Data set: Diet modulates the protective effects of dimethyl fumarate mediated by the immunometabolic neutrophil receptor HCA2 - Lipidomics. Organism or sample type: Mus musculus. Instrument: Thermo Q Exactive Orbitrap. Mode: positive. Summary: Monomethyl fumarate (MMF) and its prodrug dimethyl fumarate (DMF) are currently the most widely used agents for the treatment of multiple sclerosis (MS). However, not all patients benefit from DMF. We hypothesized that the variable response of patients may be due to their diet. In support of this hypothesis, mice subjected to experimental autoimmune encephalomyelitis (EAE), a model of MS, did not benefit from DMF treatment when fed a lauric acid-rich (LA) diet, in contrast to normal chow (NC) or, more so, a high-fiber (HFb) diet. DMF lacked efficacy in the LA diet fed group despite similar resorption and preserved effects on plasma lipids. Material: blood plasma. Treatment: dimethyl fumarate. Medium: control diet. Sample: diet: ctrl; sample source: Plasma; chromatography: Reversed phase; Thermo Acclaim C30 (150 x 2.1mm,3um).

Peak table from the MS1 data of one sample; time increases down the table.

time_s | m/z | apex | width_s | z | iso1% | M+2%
886 | 798.636 | 4.8e6 | 16 | 1 | 33 | -
886 | 851.636 | 3.7e6 | 17 | 1 | 52 | 27
886 | 828.642 | 2.8e6 | 16 | 1 | 52 | -
886 | 971.640 | 2.5e6 | 26 | - | - | -
886 | 1615.245 | 2.1e6 | 11 | 1 | 98 | 62
886 | 1309.990 | 1.5e6 | 14 | 2 | 174 | -
886 | 1634.318 | 1.4e6 | 11 | 1 | 81 | 57
886 | 1343.982 | 1.1e6 | 14 | 2 | 104 | -
886 | 1619.278 | 1.1e6 | 14 | 1 | 94 | 102
886 | 1642.776 | 9.9e5 | 11 | 2 | 273 | -
886 | 794.642 | 9.1e5 | 41 | - | - | -
886 | 1637.226 | 9.1e5 | 10 | 1 | 143 | 79
886 | 916.678 | 8.8e5 | 16 | - | - | -
886 | 1733.313 | 7.0e5 | 17 | 1 | 78 | -
886 | 770.641 | 6.4e5 | 32 | - | - | -
886 | 1685.329 | 6.1e5 | 11 | - | - | -
886 | 921.647 | 5.7e5 | 22 | 1 | 50 | -
886 | 718.608 | 5.5e5 | 17 | - | - | -
886 | 1319.487 | 4.6e5 | 14 | - | - | -
886 | 985.657 | 4.3e5 | 22 | - | - | -
886 | 973.647 | 4.0e5 | 32 | - | - | -
889 | 1648.843 | 8.7e6 | 11 | 1 | 77 | -
889 | 876.682 | 7.3e6 | 17 | 1 | 68 | 16
889 | 1716.327 | 5.0e6 | 14 | 1 | 128 | 67
889 | 1275.997 | 5.0e6 | 14 | 2 | 162 | -
889 | 1637.331 | 3.4e6 | 11 | 1 | 139 | 79
889 | 1637.853 | 2.3e6 | 11 | 2 | 200 | -
889 | 795.673 | 2.3e6 | 14 | 1 | 38 | -
889 | 2055.680 | 2.2e6 | 11 | - | - | -
889 | 1659.309 | 2.2e6 | 14 | 1 | 113 | 67
889 | 1682.336 | 2.0e6 | 11 | 2 | 200 | -
889 | 1716.826 | 1.9e6 | 11 | 1 | 71 | -
889 | 1633.292 | 1.4e6 | 11 | - | - | -
889 | 776.590 | 1.4e6 | 17 | 1 | 62 | -
889 | 1231.015 | 1.2e6 | 11 | 2 | 193 | -
889 | 1691.329 | 1.2e6 | 14 | 1 | 80 | -
889 | 1691.833 | 1.1e6 | 14 | - | - | -
889 | 1640.344 | 1.1e6 | 9 | - | - | -
889 | 1678.314 | 1.1e6 | 17 | - | - | -
889 | 1284.495 | 1.0e6 | 14 | 2 | 184 | -
889 | 1654.324 | 9.3e5 | 11 | 2 | 104 | -
889 | 1247.487 | 9.0e5 | 14 | 2 | 123 | -
889 | 1281.980 | 8.3e5 | 11 | - | - | -
889 | 1784.320 | 8.2e5 | 14 | 1 | 102 | 66
889 | 1612.331 | 6.7e5 | 11 | - | - | -
889 | 870.661 | 6.0e5 | 11 | - | - | -
889 | 1270.984 | 5.7e5 | 14 | 2 | 157 | -
889 | 832.618 | 5.1e5 | 17 | - | - | -
889 | 766.607 | 4.4e5 | 29 | - | - | -
889 | 1305.482 | 3.0e5 | 12 | 2 | 88 | -
889 | 913.609 | 2.9e5 | 22 | - | - | -
891 | 1506.899 | 7.0e6 | 15 | 1 | 83 | 40
891 | 962.718 | 2.9e6 | 12 | 1 | 67 | -
891 | 836.165 | 2.7e6 | 17 | 1 | 22 | -
891 | 1578.623 | 2.5e6 | 12 | - | - | -
891 | 744.625 | 2.3e6 | 20 | 1 | 53 | 19
891 | 1589.113 | 1.7e6 | 9 | - | - | -
891 | 1579.126 | 1.6e6 | 12 | - | - | -
891 | 1776.397 | 1.5e6 | 12 | - | - | -
891 | 1577.620 | 1.1e6 | 9 | - | - | -
891 | 813.831 | 1.0e6 | 14 | - | - | -
891 | 872.730 | 1.0e6 | 17 | 1 | 49 | -
891 | 1378.475 | 6.6e5 | 14 | - | - | -
891 | 1466.905 | 5.9e5 | 12 | 1 | 121 | 86
891 | 860.651 | 2.8e5 | 29 | - | - | -
895 | 732.589 | 2.3e6 | 15 | 1 | 57 | -
895 | 905.658 | 1.8e6 | 22 | - | - | -
895 | 972.644 | 1.4e6 | 26 | - | - | -
895 | 591.570 | 1.2e6 | 12 | 1 | 25 | -
895 | 1182.775 | 9.8e5 | 12 | 2 | 80 | -
895 | 1318.989 | 5.3e5 | 17 | - | - | -
895 | 864.644 | 4.6e5 | 32 | - | - | -
898 | 808.621 | 1.6e6 | 27 | - | - | -
898 | 1039.627 | 1.6e6 | 26 | 1 | 52 | -
898 | 920.643 | 1.3e6 | 26 | - | - | -
898 | 1625.290 | 1.3e6 | 24 | 1 | 53 | -
898 | 1483.222 | 9.5e5 | 12 | - | - | -
898 | 893.622 | 9.4e5 | 26 | - | - | -
898 | 1603.306 | 8.1e5 | 12 | 1 | 71 | -
898 | 1107.616 | 6.8e5 | 26 | 1 | 65 | -
898 | 898.666 | 6.4e5 | 26 | 1 | 84 | -
898 | 629.550 | 6.0e5 | 12 | - | - | -
898 | 1175.603 | 2.8e5 | 18 | - | - | -
898 | 912.645 | 2.7e5 | 26 | - | - | -
900 | 812.614 | 7.2e6 | 18 | - | - | -
900 | 838.628 | 4.2e6 | 24 | 1 | 47 | -
900 | 994.724 | 1.9e6 | 12 | 1 | 76 | -
900 | 1600.353 | 1.4e6 | 12 | 1 | 97 | 53
900 | 890.661 | 1.3e6 | 15 | 1 | 66 | -
900 | 669.541 | 1.1e6 | 12 | - | - | -
900 | 1228.995 | 8.8e5 | 9 | 2 | 164 | -
900 | 1262.991 | 6.3e5 | 9 | 2 | 97 | -
900 | 664.587 | 6.2e5 | 12 | - | - | -
900 | 962.618 | 4.0e5 | 21 | 1 | 54 | -
903 | 1622.327 | 4.5e6 | 12 | 1 | 111 | 54
903 | 643.527 | 2.0e6 | 15 | 1 | 35 | -
903 | 842.662 | 2.0e6 | 28 | 1 | 61 | 20
903 | 880.601 | 1.2e6 | 15 | 1 | 54 | -
903 | 1216.491 | 1.1e6 | 9 | 2 | 75 | -
903 | 823.158 | 7.5e5 | 9 | - | - | -
903 | 1250.482 | 6.8e5 | 9 | - | - | -
903 | 906.616 | 6.1e5 | 20 | - | - | -
903 | 604.537 | 5.2e5 | 9 | - | - | -
903 | 787.731 | 4.7e5 | 17 | - | - | -
903 | 615.570 | 4.5e5 | 12 | - | - | -
903 | 771.640 | 4.0e5 | 12 | - | - | -
903 | 795.645 | 3.6e5 | 15 | - | - | -
903 | 865.649 | 3.0e5 | 18 | - | - | -
903 | 846.717 | 2.6e5 | 15 | - | - | -
903 | 788.770 | 2.3e5 | 15 | - | - | -
907 | 877.638 | 6.2e6 | 18 | 1 | 53 | 18
907 | 641.586 | 5.0e6 | 15 | 1 | 43 | 11
907 | 756.590 | 4.5e6 | 15 | 1 | 47 | -
907 | 1596.310 | 3.7e6 | 12 | 1 | 98 | 50
907 | 945.625 | 1.7e6 | 15 | 1 | 53 | -
907 | 1569.270 | 1.5e6 | 12 | 1 | 91 | 43
907 | 933.715 | 1.3e6 | 15 | 1 | 49 | -
907 | 819.694 | 1.2e6 | 15 | 1 | 49 | -
907 | 1614.230 | 1.0e6 | 9 | - | - | -
907 | 825.622 | 9.7e5 | 12 | 1 | 49 | -
907 | 894.628 | 9.4e5 | 21 | 1 | 52 | -
907 | 1591.248 | 9.0e5 | 12 | 1 | 107 | -
907 | 1013.613 | 9.0e5 | 17 | 1 | 55 | -
907 | 1574.332 | 8.7e5 | 12 | 1 | 129 | -
907 | 894.558 | 7.3e5 | 12 | 1 | 46 | 19
907 | 778.574 | 6.8e5 | 12 | 1 | 38 | -
907 | 750.577 | 6.7e5 | 15 | 1 | 45 | -
907 | 861.686 | 5.8e5 | 14 | - | - | -
907 | 1609.297 | 5.8e5 | 29 | 1 | 86 | -
907 | 810.153 | 5.5e5 | 12 | - | - | -
907 | 1640.246 | 5.0e5 | 29 | - | - | -
907 | 769.657 | 4.9e5 | 12 | - | - | -
907 | 867.610 | 4.8e5 | 17 | - | - | -
907 | 800.553 | 3.7e5 | 15 | - | - | -
907 | 1149.589 | 3.5e5 | 17 | 1 | 50 | -
907 | 928.759 | 3.1e5 | 12 | - | - | -
907 | 1095.619 | 2.5e5 | 14 | - | - | -
907 | 1030.532 | 2.3e5 | 12 | - | - | -
910 | 822.632 | 4.9e6 | 17 | 1 | 53 | -
910 | 1619.327 | 3.7e6 | 9 | 1 | 108 | 55
910 | 804.587 | 3.5e6 | 15 | 1 | 51 | -
910 | 839.700 | 2.0e6 | 17 | 1 | 58 | 13
910 | 826.568 | 1.8e6 | 12 | 1 | 51 | 19
910 | 852.684 | 1.4e6 | 43 | 1 | 57 | -
910 | 1081.600 | 6.4e5 | 17 | 1 | 52 | -
910 | 962.543 | 4.9e5 | 12 | 1 | 50 | -
910 | 1634.315 | 4.6e5 | 12 | - | - | -
910 | 670.634 | 3.9e5 | 12 | - | - | -
910 | 1030.599 | 2.1e5 | 20 | - | - | -
913 | 810.682 | 7.5e6 | 10 | 1 | 62 | 19
913 | 630.619 | 6.3e6 | 13 | 1 | 48 | 12
913 | 668.595 | 3.1e6 | 11 | 1 | 42 | -
913 | 892.680 | 2.7e6 | 15 | 1 | 54 | 18
913 | 1645.343 | 1.8e6 | 11 | 1 | 74 | -
913 | 628.603 | 1.5e6 | 11 | - | - | -
913 | 1642.340 | 1.3e6 | 8 | 1 | 94 | 58
913 | 612.608 | 8.0e5 | 10 | 1 | 55 | -
913 | 913.690 | 7.7e5 | 13 | 1 | 34 | -
913 | 646.613 | 7.6e5 | 11 | 1 | 50 | -
913 | 914.655 | 5.4e5 | 11 | - | - | -
913 | 890.623 | 4.4e5 | 18 | - | - | -
913 | 887.673 | 3.3e5 | 11 | - | - | -
913 | 648.629 | 3.1e5 | 10 | 1 | 55 | -
913 | 873.695 | 2.9e5 | 8 | - | - | -
916 | 900.650 | 5.2e5 | 10 | 1 | 59 | -
916 | 1195.843 | 3.6e5 | 10 | 1 | 59 | -
916 | 1217.823 | 3.3e5 | 10 | 1 | 74 | -
916 | 1036.626 | 2.8e5 | 10 | - | - | -
916 | 774.602 | 2.2e5 | 12 | - | - | -
920 | 996.744 | 1.4e6 | 12 | 1 | 69 | 24
923 | 529.462 | 3.8e6 | 13 | 1 | 39 | 8
923 | 671.523 | 2.7e6 | 11 | 1 | 47 | 11
923 | 666.568 | 1.8e6 | 11 | 1 | 49 | -
923 | 569.455 | 1.1e6 | 11 | 1 | 34 | -
923 | 545.457 | 6.5e5 | 11 | - | - | -
923 | 473.400 | 5.6e5 | 11 | 1 | 34 | -
923 | 694.599 | 5.5e5 | 11 | 1 | 52 | -
923 | 555.582 | 4.4e5 | 13 | 1 | 49 | -
923 | 546.463 | 4.3e5 | 11 | 1 | 28 | -
923 | 938.546 | 4.0e5 | 11 | 1 | 48 | -
923 | 1498.938 | 2.4e5 | 15 | - | - | -
923 | 687.497 | 2.3e5 | 11 | - | - | -
923 | 1006.533 | 2.2e5 | 11 | 1 | 50 | -
925 | 758.607 | 6.8e6 | 13 | 1 | 48 | 11
925 | 766.657 | 5.5e6 | 12 | 1 | 53 | 14
925 | 784.668 | 4.8e6 | 12 | 1 | 51 | 13
925 | 604.603 | 2.4e6 | 12 | 1 | 43 | 12
925 | 617.588 | 2.2e6 | 13 | 1 | 46 | 9
925 | 780.589 | 1.6e6 | 13 | 1 | 51 | -
925 | 802.572 | 1.1e6 | 13 | 1 | 44 | -
925 | 870.558 | 4.6e5 | 13 | 1 | 50 | -
925 | 1590.311 | 3.4e5 | 9 | 1 | 93 | -
925 | 874.633 | 3.1e5 | 12 | 1 | 56 | -
925 | 807.616 | 2.3e5 | 15 | - | - | -
925 | 643.582 | 2.1e5 | 9 | - | - | -
925 | 602.588 | 2.0e5 | 12 | - | - | -
925 | 891.624 | 2.0e5 | 23 | - | - | -
927 | 866.664 | 4.5e6 | 17 | 1 | 53 | -
927 | 970.728 | 2.0e6 | 10 | 1 | 72 | 24
927 | 888.646 | 6.9e5 | 14 | 1 | 56 | -
